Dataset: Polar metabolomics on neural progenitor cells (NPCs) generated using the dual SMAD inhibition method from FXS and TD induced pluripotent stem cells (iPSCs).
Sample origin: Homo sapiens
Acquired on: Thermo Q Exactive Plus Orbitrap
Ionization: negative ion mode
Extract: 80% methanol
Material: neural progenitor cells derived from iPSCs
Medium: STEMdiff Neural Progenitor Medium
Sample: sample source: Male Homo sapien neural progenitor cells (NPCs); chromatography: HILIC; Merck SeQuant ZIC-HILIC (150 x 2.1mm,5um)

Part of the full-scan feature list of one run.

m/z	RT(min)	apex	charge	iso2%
663.116	12.60	2.2e6	1	6
91.029	12.65	2.5e6	-	-
136.050	12.65	2.2e6	-	-
91.029	12.74	2.4e6	-	-
145.097	12.77	1.4e6	-	-
96.968	12.84	1.9e6	-	-
106.040	12.93	2.6e7	-	-
91.029	12.93	3.9e6	-	-
122.035	12.93	3.9e6	1	-
136.051	12.93	3.2e6	1	-
93.008	12.93	1.6e6	-	-
173.104	13.15	1.0e7	1	-
131.081	13.15	1.9e6	1	-
172.957	13.17	4.2e6	-	-
195.086	13.17	1.2e6	1	-
89.023	13.25	3.7e6	1	-
136.050	13.41	1.6e6	-	-
106.040	13.44	1.3e7	-	-
106.040	13.58	1.4e7	-	-
91.029	13.58	2.4e6	-	-
106.040	13.72	1.5e7	-	-
91.029	13.82	2.8e6	-	-
106.040	14.18	1.5e7	-	-
134.035	14.42	2.7e6	-	-
107.024	14.42	1.8e6	-	-
92.024	14.64	2.7e6	-	-
120.056	14.64	2.4e6	1	7
105.045	14.64	2.4e6	1	-
90.008	14.64	1.7e6	-	-
96.968	14.78	1.1e6	-	-
106.040	14.81	1.9e7	-	-
106.040	14.90	2.0e7	-	-
106.040	15.12	1.7e7	-	-
96.968	15.12	1.1e6	-	-
106.040	15.29	2.7e7	-	-
122.035	15.31	4.9e6	-	-
92.024	15.31	3.3e6	1	-
94.003	15.31	1.6e6	-	-
122.035	15.38	5.9e6	-	-
107.035	15.41	1.6e7	-	-
136.050	15.41	4.2e6	-	-
120.056	15.41	3.1e6	1	7
89.023	15.41	2.9e6	-	-
106.040	15.74	2.3e7	-	-
106.040	15.96	2.9e7	1	2
107.035	15.96	1.4e7	1	-
145.051	15.96	6.6e6	1	5
122.035	15.96	5.5e6	-	-
148.051	15.96	4.7e6	1	-
131.035	15.96	4.3e6	1	29
136.050	15.96	4.0e6	-	-
134.035	15.96	3.9e6	1	4
163.062	15.96	3.6e6	-	-
121.040	15.96	2.8e6	1	-
120.055	15.96	2.7e6	-	-
157.051	15.96	2.5e6	1	-
133.051	15.96	2.5e6	1	-
175.062	15.96	2.4e6	1	-
130.040	15.96	2.4e6	-	-
171.067	15.96	2.3e6	1	-
93.008	15.96	2.1e6	-	-
90.008	15.96	1.9e6	-	-
162.066	15.96	1.9e6	1	-
161.046	15.96	1.9e6	-	-
149.046	15.96	1.8e6	-	-
187.062	15.96	1.7e6	-	-
119.024	15.96	1.7e6	-	-
186.078	15.96	1.6e6	-	-
164.046	15.96	1.6e6	-	-
147.067	15.96	1.6e6	1	13
202.073	15.96	1.6e6	1	-
173.046	15.96	1.5e6	-	-
146.035	15.96	1.5e6	-	-
160.051	15.96	1.5e6	-	-
150.030	15.96	1.3e6	-	-
172.062	15.96	1.3e6	-	-
123.019	15.96	1.3e6	-	-
216.089	15.96	1.1e6	-	-
116.024	15.96	1.1e6	-	-
214.073	15.96	1.1e6	-	-
106.040	16.06	2.2e7	-	-
122.035	16.10	4.7e6	-	-
82.040	16.10	1.6e6	-	-
138.066	16.10	1.2e6	-	-
